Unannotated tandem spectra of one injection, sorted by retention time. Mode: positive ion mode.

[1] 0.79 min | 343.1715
Small:
110.0737	133.0573	154.9776	163.1191	164.0801	165.0830	167.0354	176.1055	185.1646	206.9503	207.0619	213.1227	214.1457	215.0107	227.0739	285.2055	301.0338	305.1461	327.0610	341.2318
Large:
105.0340	163.0750

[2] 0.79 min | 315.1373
Small:
104.1345	106.0491	107.0377	111.0490	129.1009	148.8583	150.0623	169.0174	169.0510	171.1152	183.1147	186.0857	203.0387	203.1039	203.1237	235.0742	254.1430	258.1527	266.1656
Large:
105.0339	149.0595

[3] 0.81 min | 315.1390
Small:
98.9515	150.0584	151.0692	162.0062	169.0821	179.1482	183.1137	187.0281	189.1223	197.0767	203.0161	205.1265	211.7577	227.8806	228.0037	272.2696	277.0808	279.2032	300.0858	313.1581
Large:
105.0337	149.0594

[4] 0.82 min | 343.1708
Small:
106.0391	112.0718	116.0724	164.0783	164.1391	165.0268	165.0769	192.0540	211.0897	223.1353	224.9963	227.0859	230.0620	235.1383	239.1249	241.0288	322.8673	331.2130	340.7435	341.2098
Large:
105.0338	163.0748

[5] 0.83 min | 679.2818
Small:
139.0359	172.0346	205.8905	310.9392	336.8640	338.1051	339.1166	366.0438	367.1425	369.1099	462.1710	494.5921	545.0986	545.6372	554.1138	564.9360	595.0975	631.7527	661.0259
Large:
337.1031	365.1336	366.1408

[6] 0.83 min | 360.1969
Small:
106.0379	108.0233	118.0886	140.0482	163.0150	164.0794	165.0779	199.0641	228.1196	229.1234	244.0884	245.0524	258.8976	275.0920	275.8081	283.2646	304.1363	343.6898	344.1950	358.1886
Large:
105.0339	163.0751

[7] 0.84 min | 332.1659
Small:
105.9011	120.0630	130.0628	131.9472	137.0524	141.0500	150.0626	169.0976	180.0809	202.0709	211.0869	235.0864	253.0063	265.1124	267.0617	276.0888	276.9319	313.0254	316.1359	330.1789
Large:
105.0335	149.0597

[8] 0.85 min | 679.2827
Small:
163.0676	226.0742	241.0597	317.0274	335.9194	338.1058	339.1088	355.4219	372.0381	373.9466	377.9755	514.0328	525.5654	537.1429	559.1238	561.0720	574.6325	597.6273
Large:
337.1058	365.1361	366.1392

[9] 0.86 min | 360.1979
Small:
106.0402	107.0356	150.0956	156.0760	157.0862	163.0277	164.0780	165.2132	168.0314	179.0018	185.0792	189.1250	209.0465	217.0798	229.1158	231.0280	243.1448	325.0718	328.1346	340.1490
Large:
105.0330	163.0759

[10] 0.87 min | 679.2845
Small:
163.0734	224.9962	237.0324	273.0543	295.0676	334.1432	338.1104	364.3083	365.0868	367.1457	398.8842	423.9591	462.7950	548.3062	581.0179	638.3364	643.1381	658.1506
Large:
337.1045	365.1344	366.1372

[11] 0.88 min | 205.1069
Small:
91.0536	115.0534	117.0685	118.0630	130.0638	132.0824	142.0657	143.0696	144.0815	145.9541	147.0605	151.0758	159.0944	160.0984	167.0730	169.0186	170.0594	173.0636	189.0735	191.1236
Large:
146.0604	188.0712

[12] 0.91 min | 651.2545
Small:
146.0599	147.9790	190.0257	199.1000	227.9436	239.0418	306.0742	335.1254	338.1089	339.1052	361.2030	365.1313	366.1278	371.0683	381.1054	425.1228	444.2409	459.1068	523.0476	648.2919
Large:
337.1038

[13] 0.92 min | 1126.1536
Small:
118.0671	132.0797	136.0788	144.0787	146.0142	146.0592	159.0879	189.0712	203.0245	206.0998	209.0523	317.0911	453.9353	502.9581	677.9724	781.8762	789.9866	923.0068	968.5026
Large:
188.0696	205.0969	922.0063

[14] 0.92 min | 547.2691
Small:
110.0685	112.0970	118.0674	144.0798	166.9377	171.0605	189.0721	198.0912	206.0916	207.1033	232.1870	265.1026	337.1032	338.1076	438.5179	441.8594	458.6595	505.5031	526.9976
Large:
146.0595	188.0703	205.0962

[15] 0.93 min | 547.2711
Small:
118.0644	132.0806	159.0904	160.0833	170.0547	171.0630	206.0990	219.9721	233.0836	261.1033	330.8872	336.1269	337.1041	363.0948	365.1323	369.1172	526.9808	527.5144
Large:
146.0605	188.0691	189.0714	205.0959

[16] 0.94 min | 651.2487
Small:
154.9082	188.0637	205.0922	209.0723	265.9968	271.0307	339.1084	352.1753	365.1227	373.0855	384.7353	393.9868	551.0984	619.1415
Large:
337.1035	338.1064

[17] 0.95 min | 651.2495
Small:
166.0859	193.0471	205.0154	218.0565	239.0755	271.9251	291.1460	307.1430	338.1100	339.1132	365.1386	405.0752	444.1192	447.1285	451.1446	463.6894	520.9985	567.2680
Large:
337.1033

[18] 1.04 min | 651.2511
Small:
106.0321	171.0319	197.0515	205.0980	233.1939	237.0262	245.0896	296.2266	339.1099	352.1456	355.2081	365.1376	400.6692	404.0834	452.2095	471.0313	478.2657	529.5705	606.0805	649.2894
Large:
337.1028	338.1080

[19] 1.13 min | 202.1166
Small:
83.0000	115.0538	117.0559	118.0653	130.0639	132.0796	142.0653	143.0734	144.0804	146.0605	158.0296	159.0913	167.0482	167.0739	170.0612	177.0704	181.1149	182.0876	185.0813	187.0976	187.9810
Large:
188.0710

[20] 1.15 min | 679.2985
Small:
188.0627	243.0487	245.1114	302.0038	302.0487	315.0831	338.1039	351.0494	363.1100	367.1446	368.1477	389.0375	460.2084	521.0485	524.1166	555.6779	596.6212	674.2756	679.2932
Large:
337.1028	365.1354	366.1401

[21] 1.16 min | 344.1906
Small:
88.1048	95.0545	106.0379	110.9526	129.1054	132.0957	141.0193	143.1072	164.0783	164.1059	182.0742	184.1048	185.1646	198.0828	213.0849	213.1284	231.0854	301.1392	322.1495
Large:
105.0330	163.0745	183.0991

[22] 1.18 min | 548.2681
Small:
115.9656	142.0627	147.0637	159.0928	160.0734	170.0611	189.0740	191.0605	206.0975	254.8885	345.0699	345.1216	347.0191	357.9530	360.1156	365.1314	515.4811	546.1947
Large:
146.0586	188.0707	205.0969	337.1031

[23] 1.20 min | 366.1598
Small:
116.0576	119.0683	130.0697	148.0008	156.0761	160.0986	167.0637	167.0843	168.0753	184.1163	207.0619	224.0578	234.0906	243.0914	317.2116	350.8745	359.0862
Large:
118.0652	146.0612	188.0669	205.0984	206.1006

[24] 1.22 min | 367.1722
Small:
116.0598	117.0687	118.0660	132.0752	144.0765	146.0611	159.0932	188.0723	189.0759	191.8804	205.0979	206.0962	207.0562	223.1034	230.0228	231.0855	243.0911	252.0995	313.1837	332.1836	347.1536
Large:
365.1364

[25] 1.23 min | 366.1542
Small:
132.0768	159.0912	183.1003	199.0607	209.0777	233.0725	243.1033	244.1081	247.0172	254.0479	283.0772	293.1819	319.1693	332.0929
Large:
118.0650	142.0629	144.0802	146.0598	147.0661	170.0594	188.0722	205.0958

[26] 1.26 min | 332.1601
Small:
99.8813	100.0363	106.0403	111.0427	130.0628	136.9174	149.0039	150.0630	151.0155	175.0389	183.1167	196.0758	205.1067	209.1213	227.1727	250.2150	271.2273	295.9906	317.1088	325.2117
Large:
105.0333	149.0594

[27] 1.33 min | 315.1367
Small:
120.0804	132.1025	157.0843	169.0846	183.1005	201.0969	206.1101	217.0710	240.9299	249.0557	253.2403	268.0341	279.1566	281.2547	295.0847	297.1892	306.2029	312.1815	313.1922
Large:
105.0337	149.0599	150.0638

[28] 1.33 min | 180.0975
Large:
91.0536	95.9698	97.9649	98.9534	119.9758	125.0573	125.1040	133.0549	139.9822	141.9553	141.9748	143.1074	144.1151	153.0872	157.0039	158.9533	159.9702	165.0921	171.0846	175.0783	178.0668	178.1594

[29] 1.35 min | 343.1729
Small:
106.0387	124.0122	160.0640	163.1063	164.0776	165.0828	184.1067	185.0963	201.9210	228.0756	257.0738	263.1152	283.0235	284.0614	296.2025	325.1198
Large:
105.0330	163.0748	183.0992

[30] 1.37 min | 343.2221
Small:
126.0510	139.0006	152.1219	164.0786	165.0857	175.0704	178.9086	182.0848	184.1043	195.0914	200.1421	227.0648	229.1156	264.0966	277.0542	285.1349	298.0500	310.2697	341.1621
Large:
105.0333	163.0761	183.0980

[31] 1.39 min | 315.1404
Small:
105.0331	106.0362	116.0726	150.0613	171.8781	218.0683	241.0720	271.1094	273.1364	275.0161	277.1768	279.1732	281.1635	300.1960	303.7306	312.1921	313.1308
Large:
149.0595

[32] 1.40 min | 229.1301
Small:
96.0925	97.1048	105.0343	105.9329	116.0693	119.0892	121.1022	130.9668	141.9606	149.0570	150.0104	150.0591	154.1247	155.1170	170.9981	184.1156	185.1645	209.1440	211.1090	216.0410
Large:
118.0862	183.1119

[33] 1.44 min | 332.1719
Small:
105.0327	106.0341	110.9756	122.1087	139.0358	144.0626	150.0640	173.1028	183.1005	199.0101	209.0752	235.0955	247.9586	266.1104	271.1158	286.0488	314.2154	315.1224	316.1245	319.0023	330.2063
Large:
149.0594

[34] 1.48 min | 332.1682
Small:
97.0676	106.0368	133.0893	137.9991	150.0631	173.0688	185.1753	207.1333	248.0807	259.2207	270.0398	295.1313	295.1974	307.9031	316.0754	330.2040
Large:
105.0330	149.0595

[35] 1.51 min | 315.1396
Small:
105.0327	106.0379	141.0901	147.0708	148.9892	149.0863	150.0610	151.0667	171.0891	175.8289	197.1240	205.0808	226.0890	245.1019	268.0730	271.0634	282.1243	312.1824	313.1288
Large:
149.0588

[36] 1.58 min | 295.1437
Small:
103.0528	121.0832	126.0420	130.0477	136.0749	137.0756	152.9715	159.8896	182.0797	183.0977	186.0926	232.0944	237.2190	249.1215	257.2540	264.0965	278.1002	279.1175	285.0575
Large:
120.0803	166.0847	167.0892

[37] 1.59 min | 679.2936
Small:
105.0352	209.0205	219.0175	233.0723	245.0085	270.2063	289.9461	338.1076	339.1520	366.1383	367.1432	426.2752	449.2627	463.1841	501.1088	517.9392	519.2116	526.5591	563.1786	667.7802
Large:
337.1040	365.1321

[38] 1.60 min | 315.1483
Small:
106.0368	107.0397	120.0825	135.0762	140.0810	141.0924	150.0622	156.0834	171.0370	179.0070	187.0714	197.0458	226.0441	229.1458	237.9637	272.2792	277.0905	279.1963	281.1866	313.1095
Large:
105.0340	149.0595

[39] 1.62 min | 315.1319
Small:
96.0613	105.0324	106.0361	130.9987	140.1470	142.0867	150.0614	176.1138	177.0677	177.0968	179.0762	195.1080	199.0774	203.0953	215.0544	228.8149	274.9995	277.0873	288.8942	298.3109	315.1324
Large:
149.0604

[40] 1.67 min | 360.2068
Small:
94.9421	105.0780	106.0388	108.0253	116.9654	135.0485	142.0316	149.0669	155.0765	164.0746	199.0625	211.1272	226.0501	233.0906	250.0891	279.2196	295.2280	299.1937
Large:
105.0335	163.0754

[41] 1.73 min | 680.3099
Small:
110.0684	115.0871	159.0009	177.0623	207.0961	239.0632	249.0462	338.1096	339.1092	356.2768	367.1214	425.2606	429.2650	453.2967	457.1317	512.1453	513.1132	517.1025	537.3038
Large:
337.1039	365.1349	366.1374

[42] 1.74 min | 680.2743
Small:
227.9704	295.0469	338.1089	338.1603	341.1175	350.9225	363.1552	371.4357	422.0858	477.1136	495.1355	503.1092	530.6505	554.1271	572.2463	589.1165	589.2131	621.5531	630.3184
Large:
337.1038	365.1363	366.1363

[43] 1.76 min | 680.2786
Small:
105.0331	163.0809	171.9979	186.1289	213.0905	229.0675	263.0313	291.0984	338.1073	338.1604	367.1497	443.0846	473.1090	513.1221	523.2472	535.1212	542.8395	562.5984	615.1107
Large:
337.1046	365.1349	366.1384

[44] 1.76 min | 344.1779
Small:
103.0617	106.0357	107.9509	133.0296	156.0734	157.0886	164.0801	173.0923	177.0226	183.9489	209.0952	217.0709	249.0775	260.0568	285.0776	295.2382	299.0909	307.0139	314.1624	323.1922
Large:
105.0340	163.0754

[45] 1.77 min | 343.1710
Small:
106.0333	144.0768	145.0666	151.0422	152.0433	156.0736	158.1219	160.9893	164.0781	165.0719	169.0844	176.0767	193.0967	210.0710	229.1216	231.0731	247.1388	263.0796	325.9791	341.1823
Large:
105.0342	163.0743

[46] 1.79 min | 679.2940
Small:
110.0683	117.9004	180.0379	216.1519	225.1928	226.0141	305.0519	337.1591	338.1060	339.1042	340.0752	366.1376	366.2117	367.1388	412.0760	441.2112	444.1271	566.5573	665.9518	676.9727
Large:
337.1050	365.1374

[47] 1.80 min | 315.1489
Small:
80.0769	104.8762	105.0343	105.0657	106.0374	110.0696	110.1100	118.0862	120.0868	150.0613	185.0904	197.1350	201.1220	213.1456	215.1312	273.0211	275.2070	290.0429	303.1915	313.1588
Large:
149.0598

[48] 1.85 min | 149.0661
Small:
98.0199	106.0361	113.9677	115.0550	121.0299	123.0750	126.0420	128.8410	130.0109	131.0919	131.9242	138.0457	147.0322
Large:
105.0331

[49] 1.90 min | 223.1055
Large:
95.0583	105.0658	108.0790	113.0949	116.0768	121.1000	125.0039	128.9765	133.0618	133.1007	147.1166	150.0585	166.0896	175.0835	178.0983	180.0674	183.1044	189.1276	205.0661	207.0588	217.0746	221.0589

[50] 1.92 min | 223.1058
Large:
97.9649	105.0352	107.8703	109.0611	116.0533	118.0453	123.0819	137.0617	139.0733	155.0740	159.9727	163.0708	171.1255	177.0887	195.0858	197.1240	200.9672	203.0641	205.0814	207.0961	207.1705	216.0276

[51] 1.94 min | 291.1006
Small:
91.0593	105.0342	106.0320	111.0448	119.0492	120.0792	121.0257	124.0469	147.0457	151.0391	161.0584	171.1255	205.0832	206.0587	207.0672	220.1196	227.1293	231.0709	289.2221
Large:
123.0438	139.0392	165.0536

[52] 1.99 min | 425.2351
Small:
110.0705	119.0463	123.0441	124.0466	140.0453	141.0428	147.0446	148.0466	165.0574	179.0735	183.9408	224.0946	249.0838	274.0827	292.0864	294.0960	318.0937	409.9519
Large:
139.0399	223.0933	225.1094	291.0858

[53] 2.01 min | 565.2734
Small:
129.0646	153.0921	166.0602	178.0532	210.0855	237.1180	270.0462	278.1474	291.0840	342.1099	365.1929	366.1407	367.1435	433.1958	469.9098	506.7686	507.5164	519.6965	547.9149	557.2770	562.7352
Large:
365.1375

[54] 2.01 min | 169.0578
Small:
110.0366	111.0380	121.1008	123.0446	123.0773	125.0173	125.0614	125.0961	126.0292	127.0382	128.9449	128.9879	130.0514	139.0413	142.0577	150.0591	151.0727	152.0556	167.1081
Large:
109.0276	111.0087	141.0547

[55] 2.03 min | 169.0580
Small:
93.0313	97.0206	107.0840	109.0647	111.0064	111.0448	113.0602	122.0977	123.0801	125.0614	126.0314	129.0375	137.0291	138.0154	139.0346	142.0577	150.0588	151.0407	155.0294	167.0681
Large:
109.0284	141.0549

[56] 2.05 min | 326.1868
Small:
129.0714	136.0750	140.0504	151.0960	156.0736	157.0761	161.0684	171.1010	177.0543	181.0184	181.0544	209.1671	229.9923	233.0875	253.1483	265.1573	266.1547	280.1273	281.1679	285.2854	308.1018
Large:
280.1654

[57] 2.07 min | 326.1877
Small:
93.0429	95.0610	105.0351	110.0702	115.0742	115.9589	124.0896	150.0516	167.9848	172.1047	179.0734	181.1067	209.0951	212.0613	221.0529	249.1088	251.0975	265.1497	282.1807	309.1454
Large:
280.1646	281.1642

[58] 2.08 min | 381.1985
Small:
110.0725	120.0802	139.0356	147.0346	169.1310	171.0967	171.1514	188.8815	199.1432	234.0771	236.0932	249.0970	265.0958	274.1261	286.1003	323.1313	328.1798	363.1096	378.8374	379.1364
Large:
233.0696	251.0822

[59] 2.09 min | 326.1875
Small:
93.0403	110.0697	116.0712	120.0816	133.0066	137.0793	160.0882	167.1148	171.1000	175.1255	177.0781	251.0891	262.1534	265.1540	280.0839	280.2203	281.1681	282.1820	283.1114	285.2777	304.2814
Large:
280.1653

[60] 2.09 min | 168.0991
Small:
94.0432	94.9885	95.0380	110.0704	111.0065	111.0437	112.0443	117.0912	121.0495	123.0494	132.0588	137.0546	139.0728	141.0603	145.0498	147.0331	150.0589	150.1206	155.0689
Large:
125.0594	131.1073	149.1174

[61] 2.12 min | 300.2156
Small:
116.0703	122.0346	133.0856	152.0621	153.0703	154.1319	155.0431	171.0967	177.1102	181.0638	185.1280	197.1329	229.1486	239.1505	257.2399	281.1130	284.1794	285.1143	286.1561	297.0961
Large:
137.0602	283.1764

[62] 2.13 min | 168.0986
Small:
103.0415	109.0651	112.0457	117.0925	118.0041	120.0519	125.1017	125.9883	131.1055	132.0612	132.1069	135.0738	139.0755	147.0307	147.0490	148.0247	148.0707	149.0401	150.1183	153.0206	166.1250
Large:
149.1179

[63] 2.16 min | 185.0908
Small:
95.0107	95.0854	97.9680	105.0690	105.9357	110.0362	111.0441	126.0647	127.0406	138.0324	139.0401	141.0912	141.9577	155.0688	156.0424	167.0712	169.0474	170.0562	183.1039
Large:
125.0600	153.0546	154.0612

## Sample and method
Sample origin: Homo sapiens
Mass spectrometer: maXis
Sample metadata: material: skin swab
Study: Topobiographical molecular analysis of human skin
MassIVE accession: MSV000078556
